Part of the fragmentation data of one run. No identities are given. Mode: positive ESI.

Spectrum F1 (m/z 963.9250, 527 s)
# m/z	abundance (%)
326.736	62
412.772	46
430.884	42
498.721	55
516.911	61
584.626	74
602.814	83
670.669	100
756.590	78
946.839	90

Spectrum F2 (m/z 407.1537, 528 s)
# m/z	abundance (%)
360.110	100
361.181	25
362.236	3

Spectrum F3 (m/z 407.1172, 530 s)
# m/z	abundance (%)
360.141	100
361.222	24
362.224	2

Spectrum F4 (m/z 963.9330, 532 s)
# m/z	abundance (%)
412.783	34
430.927	31
498.467	68
516.820	47
584.462	100
602.782	42
670.701	67
756.425	36
842.377	25
946.747	56

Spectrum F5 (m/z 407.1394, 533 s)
# m/z	abundance (%)
360.212	100
361.191	22
362.272	3

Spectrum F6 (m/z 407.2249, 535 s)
# m/z	abundance (%)
360.147	100
361.123	28
362.232	4

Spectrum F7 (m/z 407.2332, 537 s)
# m/z	abundance (%)
360.147	100
361.190	23
362.201	4

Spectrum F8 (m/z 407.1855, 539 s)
# m/z	abundance (%)
360.183	100
361.248	23
362.189	3

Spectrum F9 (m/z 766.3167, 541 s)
# m/z	abundance (%)
338.213	53
381.010	3
382.006	9
383.980	100
406.154	11
731.286	3
747.304	8
748.310	5
749.247	5
764.218	6

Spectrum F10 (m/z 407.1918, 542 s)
# m/z	abundance (%)
360.133	100
361.200	24
362.259	4

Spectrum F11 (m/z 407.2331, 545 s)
# m/z	abundance (%)
360.148	100
361.132	27
362.206	3

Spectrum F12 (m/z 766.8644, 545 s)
# m/z	abundance (%)
338.270	55
384.085	100
406.188	4

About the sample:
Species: Natronocalculus amylovorans
MS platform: LTQ XL
Preparation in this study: Freeze-dried biomass extracted by modified Bligh-Dyer, redissolved in hexane:isopropanol:water, analysed by normal-phase HPLC-ion trap MS (LTQ XL).
Material: archaeal biomass lipid extract
Setting: hypersaline lake isolate
Study: Lipidome of archaea From Hypersaline Lakes2
